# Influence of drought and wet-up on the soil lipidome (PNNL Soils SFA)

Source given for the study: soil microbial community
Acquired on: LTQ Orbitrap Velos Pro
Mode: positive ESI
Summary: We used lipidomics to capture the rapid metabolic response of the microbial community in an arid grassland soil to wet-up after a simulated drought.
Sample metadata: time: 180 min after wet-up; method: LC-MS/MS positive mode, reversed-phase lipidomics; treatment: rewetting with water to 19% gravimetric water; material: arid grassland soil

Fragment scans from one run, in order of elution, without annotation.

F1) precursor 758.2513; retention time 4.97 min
picco 515.058: 15
picco 532.085: 6
picco 533.069: 2
picco 600.147: 100
picco 628.142: 8
picco 713.231: 14

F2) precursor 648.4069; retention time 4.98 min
picco 309.127: 9
picco 404.314: 5
picco 422.260: 21
picco 450.262: 4
picco 507.350: 5
picco 535.322: 100
picco 545.305: 4
picco 563.396: 23
picco 572.417: 9
picco 603.418: 17
picco 613.388: 4
picco 620.445: 45
picco 630.437: 31
picco 631.396: 19

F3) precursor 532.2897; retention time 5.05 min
picco 147.081: 19
picco 148.084: 11
picco 179.070: 10
picco 180.072: 6
picco 288.131: 8
picco 290.269: 16
picco 442.040: 7
picco 470.035: 16
picco 480.320: 9
picco 487.064: 12
picco 498.031: 19
picco 513.413: 11
picco 515.058: 100
picco 516.043: 8

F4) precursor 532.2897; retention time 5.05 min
picco 290.307: 8
picco 448.260: 6
picco 462.300: 10
picco 472.294: 7
picco 478.219: 6
picco 480.318: 34
picco 487.173: 8
picco 496.385: 16
picco 497.298: 19
picco 498.333: 14
picco 513.402: 17
picco 514.372: 100
picco 515.210: 57
picco 532.295: 12

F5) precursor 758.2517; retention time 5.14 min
picco 515.058: 16
picco 532.085: 5
picco 533.070: 2
picco 600.147: 100
picco 628.142: 8
picco 713.231: 14

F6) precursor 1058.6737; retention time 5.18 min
picco 592.388: 5
picco 625.519: 3
picco 643.398: 36
picco 644.546: 2
picco 647.425: 3
picco 657.506: 4
picco 661.409: 100
picco 675.534: 16
picco 875.626: 2
picco 893.767: 3
picco 911.659: 2
picco 1022.720: 4
picco 1040.635: 42
picco 1041.655: 7

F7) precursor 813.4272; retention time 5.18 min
picco 400.125: 5
picco 440.155: 6
picco 551.321: 19
picco 569.309: 8
picco 646.352: 29
picco 662.318: 8
picco 681.451: 5
picco 702.363: 5
picco 753.438: 6
picco 767.548: 4
picco 769.454: 22
picco 777.455: 8
picco 785.506: 4
picco 795.423: 100

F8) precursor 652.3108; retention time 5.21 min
picco 309.085: 44
picco 379.000: 27
picco 407.219: 8
picco 449.206: 52
picco 467.147: 61
picco 477.224: 43
picco 495.130: 59
picco 537.185: 37
picco 547.215: 5
picco 563.757: 6
picco 565.164: 100
picco 633.558: 7
picco 634.466: 24
picco 635.397: 8

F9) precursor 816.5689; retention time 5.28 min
picco 364.272: 5
picco 453.348: 4
picco 477.362: 10
picco 566.465: 7
picco 590.481: 32
picco 658.560: 9
picco 675.596: 5
picco 679.609: 8
picco 685.671: 5
picco 703.561: 100
picco 731.589: 14
picco 771.591: 21
picco 788.665: 95
picco 798.629: 85

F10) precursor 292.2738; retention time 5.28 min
picco 118.124: 2
picco 122.019: 16
picco 123.003: 6
picco 242.254: 6
picco 243.204: 100
picco 244.187: 10
picco 273.218: 32
picco 274.277: 3

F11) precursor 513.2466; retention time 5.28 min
picco 147.020: 7
picco 153.042: 6
picco 171.035: 6
picco 299.079: 4
picco 317.147: 6
picco 331.091: 4
picco 335.156: 48
picco 349.139: 39
picco 442.343: 4
picco 445.181: 6
picco 469.255: 2
picco 477.312: 11
picco 485.357: 2
picco 495.227: 100

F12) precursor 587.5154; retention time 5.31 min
picco 242.245: 10
picco 272.254: 21
picco 290.262: 20
picco 297.246: 13
picco 298.250: 55
picco 299.343: 10
picco 316.350: 18
picco 342.305: 14
picco 419.359: 30
picco 519.404: 12
picco 551.447: 13
picco 568.667: 20
picco 569.465: 100
picco 570.402: 13

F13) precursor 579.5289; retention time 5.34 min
picco 290.249: 12
picco 291.261: 15
picco 477.348: 6
picco 493.401: 6
picco 495.355: 6
picco 507.251: 6
picco 511.314: 24
picco 519.408: 8
picco 521.312: 8
picco 523.382: 6
picco 543.316: 16
picco 544.256: 5
picco 561.333: 100
picco 562.284: 30

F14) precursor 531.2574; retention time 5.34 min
picco 353.127: 5
picco 367.096: 9
picco 429.324: 7
picco 445.311: 4
picco 461.386: 6
picco 463.270: 12
picco 471.213: 8
picco 475.224: 8
picco 477.351: 5
picco 479.333: 7
picco 495.297: 20
picco 512.430: 6
picco 513.300: 100
picco 514.290: 8

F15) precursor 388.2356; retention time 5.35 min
picco 143.021: 2
picco 159.975: 15
picco 219.984: 100
picco 310.199: 3
picco 326.278: 3
picco 328.209: 49
picco 344.235: 3
picco 370.229: 7

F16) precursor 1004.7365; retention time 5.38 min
picco 290.212: 19
picco 705.562: 9
picco 891.591: 28
picco 892.654: 8
picco 959.711: 8
picco 960.792: 7
picco 968.687: 7
picco 972.623: 43
picco 973.670: 20
picco 976.705: 18
picco 977.729: 7
picco 986.645: 100
picco 987.633: 44
picco 1004.733: 25

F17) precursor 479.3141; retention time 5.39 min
picco 341.172: 8
picco 343.192: 7
picco 371.229: 6
picco 377.243: 5
picco 395.240: 11
picco 397.221: 4
picco 411.236: 8
picco 421.213: 8
picco 423.266: 12
picco 433.294: 7
picco 443.270: 8
picco 451.315: 5
picco 460.551: 5
picco 461.288: 100

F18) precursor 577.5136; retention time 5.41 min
picco 95.085: 2
picco 109.101: 5
picco 121.101: 3
picco 147.044: 5
picco 147.116: 3
picco 288.252: 27
picco 289.256: 3
picco 290.268: 100
picco 309.184: 10
picco 401.196: 7
picco 514.267: 3
picco 521.258: 3
picco 524.243: 5
picco 542.252: 64

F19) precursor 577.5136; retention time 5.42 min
picco 288.194: 13
picco 290.227: 100
picco 509.336: 3
picco 521.213: 3
picco 541.330: 3
picco 542.286: 7
picco 559.366: 19
picco 560.309: 8

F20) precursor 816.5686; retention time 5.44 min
picco 364.181: 6
picco 453.332: 4
picco 477.322: 11
picco 566.445: 7
picco 590.437: 28
picco 658.490: 10
picco 679.517: 8
picco 685.545: 5
picco 703.523: 100
picco 731.535: 16
picco 771.605: 18
picco 788.619: 87
picco 798.591: 76
picco 799.504: 5

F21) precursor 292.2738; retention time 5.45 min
picco 118.102: 4
picco 119.126: 2
picco 122.051: 18
picco 123.156: 8
picco 242.234: 10
picco 243.207: 100
picco 244.225: 16
picco 247.243: 2
picco 273.228: 34
picco 274.217: 7
picco 292.269: 5

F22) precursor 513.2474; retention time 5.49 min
picco 146.999: 7
picco 152.985: 5
picco 171.009: 4
picco 299.089: 3
picco 313.166: 4
picco 317.115: 5
picco 331.011: 4
picco 335.125: 36
picco 349.115: 38
picco 427.140: 3
picco 442.281: 8
picco 445.207: 6
picco 477.265: 13
picco 495.206: 100

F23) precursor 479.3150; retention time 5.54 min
picco 343.167: 6
picco 357.225: 3
picco 371.207: 3
picco 377.198: 4
picco 395.215: 11
picco 405.212: 4
picco 409.171: 3
picco 411.231: 8
picco 423.232: 8
picco 433.287: 14
picco 443.280: 5
picco 451.301: 5
picco 461.249: 100
picco 462.205: 5

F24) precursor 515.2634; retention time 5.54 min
picco 111.080: 6
picco 123.080: 7
picco 133.101: 4
picco 147.080: 100
picco 148.083: 6
picco 153.091: 10
picco 163.075: 59
picco 258.242: 94
picco 269.135: 4
picco 275.125: 4
picco 277.142: 4
picco 454.106: 6
picco 479.273: 5
picco 497.283: 9

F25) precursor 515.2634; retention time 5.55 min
picco 258.187: 27
picco 333.161: 3
picco 335.150: 13
picco 351.138: 11
picco 353.157: 28
picco 413.221: 4
picco 427.314: 3
picco 447.195: 5
picco 461.288: 3
picco 469.273: 3
picco 479.247: 18
picco 496.427: 6
picco 497.272: 100
picco 498.243: 3

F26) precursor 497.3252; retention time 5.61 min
picco 109.101: 74
picco 111.080: 25
picco 129.054: 18
picco 135.117: 20
picco 147.080: 100
picco 153.091: 29
picco 171.101: 50
picco 343.189: 16
picco 395.257: 23
picco 411.252: 17
picco 413.267: 20
picco 461.304: 84
picco 479.315: 64
picco 497.329: 51

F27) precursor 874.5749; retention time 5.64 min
picco 168.076: 43
picco 227.175: 29
picco 281.160: 23
picco 309.155: 71
picco 340.259: 37
picco 408.321: 19
picco 422.239: 100
picco 490.301: 24
picco 507.328: 19
picco 535.322: 78
picco 603.386: 31
picco 648.407: 85
picco 716.469: 19
picco 761.489: 60

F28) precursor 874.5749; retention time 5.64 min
picco 422.256: 6
picco 535.366: 11
picco 566.464: 4
picco 603.431: 3
picco 648.458: 30
picco 679.550: 4
picco 716.522: 10
picco 733.615: 3
picco 761.549: 100
picco 789.564: 6
picco 798.619: 11
picco 829.621: 17
picco 846.617: 34
picco 856.608: 44

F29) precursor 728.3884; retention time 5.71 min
picco 340.306: 27
picco 346.135: 50
picco 411.331: 28
picco 439.359: 100
picco 465.316: 42
picco 488.233: 41
picco 536.319: 53
picco 558.291: 57
picco 601.293: 40
picco 629.379: 74
picco 657.358: 98
picco 683.414: 32
picco 700.440: 64
picco 710.452: 85

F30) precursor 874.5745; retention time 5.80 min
picco 168.076: 48
picco 227.175: 29
picco 281.160: 26
picco 309.155: 67
picco 340.259: 39
picco 408.321: 20
picco 422.239: 100
picco 490.301: 27
picco 535.323: 64
picco 603.386: 37
picco 620.412: 21
picco 648.407: 83
picco 716.470: 19
picco 761.490: 69
